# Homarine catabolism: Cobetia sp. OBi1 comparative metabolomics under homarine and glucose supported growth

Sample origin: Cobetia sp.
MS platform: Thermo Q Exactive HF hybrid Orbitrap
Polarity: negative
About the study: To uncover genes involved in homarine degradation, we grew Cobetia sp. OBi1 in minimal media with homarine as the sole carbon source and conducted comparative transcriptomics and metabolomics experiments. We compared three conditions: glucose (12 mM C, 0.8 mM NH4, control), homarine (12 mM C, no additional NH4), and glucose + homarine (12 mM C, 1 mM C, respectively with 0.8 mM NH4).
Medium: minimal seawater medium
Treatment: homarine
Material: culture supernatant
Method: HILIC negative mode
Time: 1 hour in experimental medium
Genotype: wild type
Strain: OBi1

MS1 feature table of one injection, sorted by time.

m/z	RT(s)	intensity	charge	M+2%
249.977	259	3.4e5	-	-
180.094	261	2.1e5	-	-
293.177	261	2.0e5	-	-
227.175	263	3.1e5	-	-
115.920	263	2.5e5	-	-
161.035	264	2.3e5	-	-
82.040	264	1.6e5	-	-
96.984	267	2.1e5	-	-
124.011	268	2.0e5	-	-
250.892	271	3.4e5	-	-
199.170	271	2.1e5	-	-
141.001	272	3.5e5	-	-
61.961	272	3.2e5	-	-
161.045	273	2.8e5	-	-
101.060	274	2.1e5	-	-
61.001	276	2.9e5	-	-
183.037	276	2.7e5	-	-
138.019	276	1.9e5	-	-
141.001	284	3.1e5	-	-
237.125	287	3.1e5	-	-
137.940	288	2.5e5	-	-
123.990	289	2.3e5	-	-
171.139	290	2.5e5	-	-
116.928	292	3.2e5	-	-
183.037	295	3.3e5	-	-
124.012	296	2.8e5	-	-
123.922	298	2.5e5	-	-
123.944	299	2.1e5	-	-
62.004	304	3.1e5	-	-
123.990	307	2.5e5	-	-
124.014	309	2.5e5	-	-
215.074	312	3.5e5	-	-
123.922	319	2.8e5	-	-
256.237	320	3.2e5	-	-
180.030	328	3.6e5	-	-
124.012	329	2.6e5	-	-
94.029	335	3.7e5	-	-
80.964	341	3.2e5	-	-
123.988	341	2.4e5	-	-
124.011	343	2.5e5	-	-
227.997	346	3.1e5	-	-
123.920	359	3.2e5	-	-
123.988	364	2.1e5	-	-
123.921	367	2.7e5	-	-
239.088	377	3.3e5	-	-
62.013	378	3.5e5	-	-
61.974	381	2.6e5	-	-
337.907	382	3.1e5	-	-
248.894	385	3.4e5	-	-
115.920	385	2.8e5	-	-
401.013	385	2.7e5	-	-
201.001	385	2.5e5	-	-
284.268	386	3.3e5	-	-
438.102	386	2.6e5	-	-
101.060	387	2.2e5	-	-
62.032	388	2.5e5	-	-
191.009	388	2.3e5	-	-
94.029	388	3.0e5	-	-
459.066	388	1.4e5	-	-
75.008	389	3.7e5	-	-
171.139	389	2.1e5	-	-
154.014	390	2.0e5	-	-
119.034	392	1.8e5	-	-
129.091	392	1.6e5	-	-
188.004	393	1.3e5	-	-
237.125	394	3.1e5	-	-
115.076	394	2.8e5	-	-
61.001	394	2.8e5	-	-
117.018	394	9.8e4	-	-
79.956	394	9.6e4	-	-
373.968	395	1.4e5	-	-
258.045	395	1.4e5	-	-
221.985	396	1.3e5	-	-
116.934	396	1.3e5	-	-
154.087	396	1.1e5	-	-
203.001	397	6.5e4	-	-
93.034	399	3.5e5	-	-
336.328	399	2.3e5	-	-
114.935	400	2.1e5	-	-
283.638	401	8.4e4	-	-
87.044	402	2.3e5	-	-
85.028	403	2.5e5	-	-
129.055	403	8.5e4	-	-
112.998	404	1.4e5	-	-
138.067	404	1.1e5	-	-
161.045	405	2.2e5	-	-
235.122	405	1.7e5	-	-
169.098	405	9.9e4	-	-
111.019	405	8.0e4	-	-
92.024	405	2.6e5	-	-
82.029	405	2.0e5	-	-
68.013	405	2.0e5	-	-
61.017	405	1.8e5	-	-
159.067	405	1.7e5	-	-
111.055	405	1.6e5	-	-
150.067	405	1.5e5	-	-
65.997	405	1.5e5	-	-
122.035	405	1.3e5	-	-
162.067	405	1.1e5	-	-
175.062	405	9.1e4	-	-
322.070	407	2.6e5	-	-
133.050	407	1.7e5	-	-
100.003	407	5.7e4	-	-
120.056	408	3.0e5	-	-
105.045	408	2.6e5	-	-
130.040	408	2.1e5	-	-
134.035	408	2.0e5	-	-
171.067	408	1.9e5	-	-
118.040	408	1.6e5	-	-
227.150	408	1.0e5	-	-
96.056	408	7.5e4	-	-
140.986	409	1.8e5	-	-
497.173	409	1.7e5	-	-
227.058	409	1.0e5	-	-
110.024	409	5.5e4	-	-
475.191	410	3.4e5	-	-
275.048	411	8.3e4	-	-
157.086	411	5.0e4	-	-
339.201	412	2.0e5	-	-
114.019	412	1.7e5	-	-
148.051	412	1.7e5	-	-
121.051	412	1.5e5	-	-
107.024	412	1.2e5	-	-
95.024	412	1.2e5	-	-
164.035	412	9.5e4	-	-
99.019	412	8.4e4	-	-
212.238	412	5.6e4	-	-
171.102	413	6.0e4	-	-
239.097	413	1.4e5	-	-
80.011	413	1.2e5	-	-
74.993	413	6.5e4	-	-
141.001	414	2.9e5	-	-
448.181	414	9.3e4	-	-
474.288	414	5.9e4	-	-
355.188	415	6.7e4	-	-
411.091	416	2.1e5	-	-
184.002	416	1.2e5	-	-
103.039	416	1.0e5	-	-
203.489	416	8.5e4	-	-
63.961	416	6.6e4	-	-
112.985	416	6.0e4	-	-
346.957	417	1.3e5	-	-
124.991	417	9.7e4	-	-
124.010	417	5.0e4	-	-
194.973	419	1.3e5	-	-
173.990	419	1.2e5	-	-
384.080	419	8.3e4	-	-
326.189	419	8.2e4	-	-
191.997	419	6.7e4	-	-
125.035	419	5.2e4	-	-
61.001	420	3.1e5	-	-
65.013	420	3.1e5	-	-
92.024	420	2.6e5	-	-
123.055	420	1.7e5	-	-
121.051	420	1.6e5	-	-
110.035	420	1.6e5	-	-
147.067	420	1.5e5	-	-
186.078	420	1.5e5	-	-
433.073	420	1.4e5	-	-
131.035	420	1.3e5	-	-
136.051	420	1.2e5	-	-
72.008	420	8.7e4	-	-
100.039	420	6.0e4	-	-
281.249	420	5.1e4	-	-
61.001	422	2.4e5	-	-
137.024	422	1.5e5	-	-
74.024	422	6.9e4	-	-
93.017	422	9.0e4	-	-
144.066	423	1.8e5	-	-
368.973	423	9.8e4	-	-
170.996	423	6.7e4	-	-
71.013	423	6.3e4	-	-
221.067	424	7.7e4	-	-
219.175	424	6.3e4	-	-
90.970	424	5.8e4	-	-
115.003	425	7.0e4	-	-
79.956	426	9.9e4	-	-
129.055	426	7.1e4	-	-
117.055	426	5.6e4	-	-
152.002	427	9.4e4	-	-
283.630	427	7.7e4	-	-
144.029	427	6.6e4	-	-
82.960	427	5.0e4	-	-
137.986	428	1.7e5	-	-
137.043	428	1.4e5	-	-
125.035	428	5.6e4	-	-
119.034	429	1.5e5	-	-
326.188	429	6.3e4	-	-
123.918	429	5.1e4	-	-
95.024	430	9.6e4	-	-
239.095	430	9.1e4	-	-
214.081	431	3.6e5	1	-
162.077	432	1.3e5	-	-
100.039	432	5.9e4	-	-
123.901	433	9.6e4	-	-
178.997	433	8.6e4	-	-
124.009	433	4.7e4	-	-
130.087	435	5.4e4	-	-
190.002	436	1.3e5	-	-
239.097	436	9.7e4	-	-
